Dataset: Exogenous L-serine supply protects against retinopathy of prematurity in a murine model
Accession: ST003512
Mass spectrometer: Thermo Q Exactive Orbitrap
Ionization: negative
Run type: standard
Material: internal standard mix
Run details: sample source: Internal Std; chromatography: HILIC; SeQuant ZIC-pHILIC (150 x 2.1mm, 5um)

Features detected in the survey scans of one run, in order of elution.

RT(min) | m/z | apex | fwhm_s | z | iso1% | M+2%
21.99 | 603.7705 | 7.4e3 | 7 | - | - | -
21.99 | 434.8128 | 7.1e3 | 35 | - | - | -
21.99 | 114.9999 | 7.0e3 | 22 | - | - | -
21.99 | 78.3899 | 7.0e3 | 14 | - | - | -
21.99 | 705.7126 | 6.8e3 | 19 | - | - | -
21.99 | 595.7834 | 6.4e3 | 10 | - | - | -
21.99 | 302.8894 | 5.6e3 | 14 | - | - | -
21.99 | 627.7313 | 5.5e3 | 24 | - | - | -
21.99 | 664.7395 | 5.5e3 | 17 | - | - | -
22.01 | 156.9416 | 3.1e4 | 25 | - | - | -
22.01 | 222.8842 | 2.3e4 | 41 | - | - | -
22.01 | 363.8588 | 2.0e4 | 22 | - | - | -
22.01 | 246.9028 | 2.0e4 | 21 | - | - | -
22.01 | 440.8593 | 1.6e4 | 15 | - | - | -
22.01 | 375.8679 | 1.5e4 | 17 | - | - | -
22.01 | 194.9068 | 1.3e4 | 21 | - | - | -
22.01 | 371.8455 | 1.2e4 | 25 | - | - | -
22.01 | 856.6725 | 1.0e4 | 17 | - | - | -
22.01 | 100.9658 | 6.6e3 | 21 | - | - | -
22.01 | 101.9796 | 6.2e3 | 33 | - | - | -
22.01 | 138.9691 | 6.0e3 | 35 | - | - | -
22.01 | 840.6974 | 6.0e3 | 18 | - | - | -
22.04 | 96.9870 | 3.6e4 | 17 | - | - | -
22.04 | 355.8717 | 2.1e4 | 15 | - | - | -
22.04 | 284.8973 | 2.0e4 | 26 | - | - | -
22.04 | 272.9207 | 1.9e4 | 15 | - | - | -
22.04 | 628.7697 | 1.6e4 | 15 | - | - | -
22.04 | 636.7564 | 1.3e4 | 12 | - | - | -
22.04 | 180.9901 | 1.2e4 | 15 | - | - | -
22.04 | 717.7216 | 6.6e3 | 14 | - | - | -
22.04 | 778.6895 | 6.0e3 | 14 | - | - | -
22.06 | 202.9513 | 1.1e4 | 11 | - | - | -
22.06 | 97.9825 | 9.4e3 | 43 | - | - | -
22.06 | 962.6354 | 6.3e3 | 14 | - | - | -
22.08 | 159.0081 | 3.7e4 | 24 | - | - | -
22.08 | 456.8334 | 2.8e4 | 22 | - | - | -
22.08 | 408.8536 | 2.1e4 | 14 | - | - | -
22.08 | 180.9308 | 1.6e4 | 18 | - | - | -
22.08 | 383.8549 | 1.3e4 | 18 | 1 | 37 | -
22.08 | 506.8312 | 1.1e4 | 11 | - | - | -
22.08 | 562.7976 | 1.1e4 | 18 | - | - | -
22.08 | 347.8847 | 9.4e3 | 11 | - | - | -
22.08 | 469.8228 | 7.7e3 | 18 | - | - | -
22.08 | 202.9980 | 7.2e3 | 33 | - | - | -
22.08 | 619.7442 | 7.2e3 | 18 | - | - | -
22.08 | 689.7391 | 6.3e3 | 11 | - | - | -
22.08 | 196.9344 | 5.9e3 | 18 | - | - | -
22.11 | 424.8277 | 3.1e4 | 18 | 1 | 23 | -
22.11 | 206.9486 | 2.7e4 | 18 | - | - | -
22.11 | 538.7794 | 1.9e4 | 26 | - | - | -
22.11 | 522.8053 | 1.8e4 | 19 | - | - | -
22.11 | 750.7075 | 1.3e4 | 14 | - | - | -
22.11 | 477.8098 | 1.2e4 | 19 | - | - | -
22.11 | 578.7722 | 1.1e4 | 22 | - | - | -
22.11 | 872.6461 | 1.1e4 | 19 | - | - | -
22.11 | 367.8809 | 1.1e4 | 15 | - | - | -
22.11 | 978.6090 | 9.3e3 | 15 | - | - | -
22.11 | 591.7610 | 9.2e3 | 17 | - | - | -
22.11 | 766.6815 | 9.0e3 | 22 | - | - | -
22.11 | 656.7522 | 8.1e3 | 18 | - | - | -
22.11 | 575.7871 | 5.7e3 | 11 | - | - | -
22.11 | 116.9808 | 5.7e3 | 37 | - | - | -
22.13 | 288.8946 | 1.9e4 | 24 | - | - | -
22.13 | 644.7436 | 1.7e4 | 19 | 1 | 30 | -
22.13 | 80.0105 | 1.6e4 | 25 | - | - | -
22.13 | 660.7176 | 1.4e4 | 25 | - | - | -
22.13 | 611.7577 | 9.9e3 | 14 | - | - | -
22.13 | 391.8420 | 9.4e3 | 21 | - | - | -
22.13 | 130.9738 | 9.0e3 | 42 | - | - | -
22.13 | 583.7742 | 8.1e3 | 14 | - | - | -
22.13 | 672.7259 | 6.9e3 | 24 | - | - | -
22.13 | 599.7483 | 6.7e3 | 28 | - | - | -
22.13 | 74.9666 | 6.6e3 | 24 | - | - | -
22.13 | 697.7250 | 6.4e3 | 15 | - | - | -
22.13 | 572.7667 | 5.5e3 | 35 | - | - | -
22.15 | 472.8072 | 2.2e4 | 29 | - | - | -
22.15 | 328.8486 | 9.9e3 | 76 | - | - | -
22.15 | 594.7456 | 8.5e3 | 30 | - | - | -
22.15 | 607.7348 | 6.8e3 | 25 | - | - | -
22.15 | 500.8232 | 6.2e3 | 21 | - | - | -
22.15 | 493.7836 | 6.0e3 | 30 | - | - | -
22.17 | 554.7531 | 1.1e4 | 36 | - | - | -
22.17 | 88.4941 | 5.4e3 | 12 | - | - | -
22.20 | 119.0396 | 7.5e3 | 7 | - | - | -
22.20 | 676.6912 | 7.4e3 | 15 | - | - | -
22.20 | 116.9815 | 5.4e3 | 28 | - | - | -
22.22 | 379.8324 | 6.0e3 | 29 | - | - | -
22.22 | 221.9675 | 5.5e3 | 44 | - | - | -
22.24 | 488.7814 | 1.4e4 | 25 | - | - | -
22.24 | 516.7975 | 8.2e3 | 22 | - | - | -
22.24 | 76.9812 | 7.0e3 | 34 | - | - | -
22.24 | 121.0198 | 5.6e3 | 55 | - | - | -
22.27 | 187.8651 | 1.4e4 | 318 | - | - | -
22.29 | 175.0612 | 9.0e3 | 37 | - | - | -
22.29 | 450.8284 | 5.9e3 | 26 | - | - | -
22.29 | 84.7495 | 5.9e3 | 50 | - | - | -
22.29 | 668.7035 | 5.5e3 | 25 | - | - | -
22.31 | 205.8313 | 3.3e4 | 404 | - | - | -
22.31 | 94.9958 | 2.7e4 | 10 | - | - | -
22.31 | 145.0506 | 2.0e4 | 6 | - | - | -
22.31 | 133.0507 | 1.2e4 | 6 | - | - | -
22.31 | 149.0455 | 7.0e3 | 22 | - | - | -
22.33 | 504.7552 | 6.9e3 | 25 | - | - | -
22.36 | 570.7270 | 6.6e3 | 25 | - | - | -
22.36 | 466.8021 | 6.1e3 | 22 | - | - | -
22.38 | 464.7627 | 1.3e4 | 23 | - | - | -
22.38 | 206.8361 | 1.1e4 | 312 | - | - | -
22.38 | 398.7908 | 8.7e3 | 29 | - | - | -
22.38 | 246.0487 | 6.2e3 | 15 | - | - | -
22.38 | 482.7761 | 5.8e3 | 23 | - | - | -
22.40 | 368.8411 | 7.8e3 | 43 | - | - | -
22.43 | 201.0634 | 1.2e4 | 19 | - | - | -
22.43 | 181.0581 | 7.6e3 | 22 | - | - | -
22.45 | 229.0794 | 2.9e4 | 21 | - | - | -
22.45 | 230.0746 | 2.2e4 | 17 | - | - | -
22.45 | 245.0534 | 2.2e4 | 21 | - | - | -
22.45 | 313.1848 | 7.9e3 | 14 | - | - | -
22.50 | 319.0623 | 1.1e4 | 22 | - | - | -
22.50 | 295.7689 | 6.9e3 | 51 | - | - | -
22.52 | 358.7983 | 7.0e3 | 29 | - | - | -
22.57 | 119.0397 | 8.0e3 | 29 | - | - | -
22.63 | 195.0850 | 2.1e4 | 27 | - | - | -
22.63 | 172.9988 | 6.0e3 | 12 | - | - | -
22.66 | 211.0590 | 1.5e4 | 15 | - | - | -
22.66 | 121.0198 | 6.0e3 | 32 | - | - | -
22.66 | 194.0324 | 5.4e3 | 22 | - | - | -
22.68 | 138.0921 | 3.1e4 | 23 | - | - | -
22.68 | 94.9628 | 3.0e4 | 19 | - | - | -
22.68 | 156.0764 | 8.7e3 | 22 | - | - | -
22.68 | 76.9568 | 7.8e3 | 10 | - | - | -
22.68 | 182.1079 | 6.9e3 | 20 | - | - | -
22.68 | 187.0697 | 5.8e3 | 27 | - | - | -
22.70 | 178.0585 | 1.3e4 | 26 | - | - | -
22.72 | 205.0933 | 1.2e4 | 23 | - | - | -
22.72 | 285.7984 | 6.1e3 | 45 | - | - | -
22.72 | 154.9816 | 5.4e3 | 11 | - | - | -
22.75 | 194.9385 | 2.1e4 | 21 | - | - | -
22.77 | 120.0189 | 2.9e4 | 116 | - | - | -
22.77 | 156.9428 | 2.9e4 | 22 | - | - | -
22.79 | 134.0458 | 1.1e4 | 225 | - | - | -
22.79 | 360.8379 | 6.4e3 | 51 | - | - | -
22.82 | 94.9623 | 3.3e4 | 38 | - | - | -
22.82 | 172.9154 | 2.0e4 | 29 | - | - | -
22.84 | 132.0845 | 6.2e3 | 19 | - | - | -
22.86 | 146.9645 | 7.4e3 | 76 | - | - | -
22.86 | 147.0284 | 5.9e3 | 23 | - | - | -
22.88 | 94.9958 | 3.4e4 | 23 | - | - | -
22.88 | 119.0388 | 9.7e3 | 65 | - | - | -
22.91 | 68.0129 | 6.1e3 | 23 | - | - | -
22.93 | 254.8736 | 1.2e4 | 70 | - | - | -
22.95 | 194.9385 | 3.7e4 | 14 | - | - | -
22.95 | 76.9808 | 9.1e3 | 52 | - | - | -
22.95 | 332.8510 | 7.5e3 | 76 | - | - | -
22.95 | 76.9568 | 7.4e3 | 7 | - | - | -
22.95 | 150.9456 | 6.8e3 | 123 | - | - | -
22.98 | 90.0085 | 9.1e3 | 11 | - | - | -
22.98 | 187.0612 | 6.8e3 | 19 | - | - | -
23.00 | 122.0345 | 2.1e4 | 21 | - | - | -
23.00 | 163.0612 | 2.1e4 | 43 | - | - | -
23.00 | 145.0506 | 1.8e4 | 23 | - | - | -
23.00 | 131.0350 | 1.8e4 | 14 | - | - | -
23.00 | 121.0506 | 1.6e4 | 18 | - | - | -
23.00 | 148.0502 | 1.6e4 | 21 | - | - | -
23.00 | 136.0502 | 1.5e4 | 22 | - | - | -
23.00 | 107.0431 | 1.3e4 | 14 | - | - | -
23.00 | 92.0242 | 1.3e4 | 14 | - | - | -
23.00 | 118.0397 | 1.2e4 | 15 | - | - | -
23.00 | 175.0612 | 1.2e4 | 5 | - | - | -
23.00 | 130.0396 | 1.1e4 | 14 | - | - | -
23.00 | 186.0772 | 9.7e3 | 19 | - | - | -
23.00 | 121.0393 | 9.5e3 | 11 | - | - | -
23.00 | 189.0769 | 9.0e3 | 12 | - | - | -
23.00 | 171.0663 | 8.0e3 | 15 | - | - | -
23.00 | 108.0190 | 7.9e3 | 17 | - | - | -
23.00 | 161.0454 | 7.4e3 | 12 | - | - | -
23.00 | 149.0456 | 7.2e3 | 12 | - | - | -
23.00 | 190.0721 | 6.8e3 | 28 | - | - | -
23.00 | 78.3886 | 6.7e3 | 30 | - | - | -
23.00 | 216.0879 | 6.7e3 | 8 | - | - | -
23.00 | 144.0552 | 6.1e3 | 17 | - | - | -
23.00 | 146.0710 | 6.0e3 | 10 | - | - | -
23.00 | 97.0394 | 5.9e3 | 28 | - | - | -
23.00 | 221.9629 | 5.7e3 | 98 | - | - | -
23.00 | 88.4936 | 5.5e3 | 51 | - | - | -
23.02 | 360.8260 | 6.5e3 | 56 | - | - | -
23.02 | 320.8334 | 5.6e3 | 39 | - | - | -
23.04 | 94.9623 | 3.5e4 | 10 | - | - | -
23.04 | 76.9564 | 9.2e3 | 28 | - | - | -
23.09 | 176.9278 | 7.6e3 | 22 | - | - | -
23.09 | 147.0662 | 7.3e3 | 47 | - | - | -
23.09 | 138.0659 | 6.3e3 | 22 | - | - | -
23.11 | 294.8662 | 7.1e3 | 55 | - | - | -
23.16 | 84.7473 | 6.0e3 | 26 | - | - | -
23.18 | 344.8522 | 1.1e4 | 81 | - | - | -
23.23 | 172.9972 | 1.5e4 | 29 | - | - | -
23.23 | 154.9805 | 8.1e3 | 41 | - | - | -
23.23 | 278.8921 | 8.0e3 | 55 | - | - | -
23.28 | 154.9124 | 6.6e3 | 10 | - | - | -
23.30 | 84.7457 | 6.6e3 | 22 | - | - | -
23.32 | 238.8995 | 1.6e4 | 128 | - | - | -
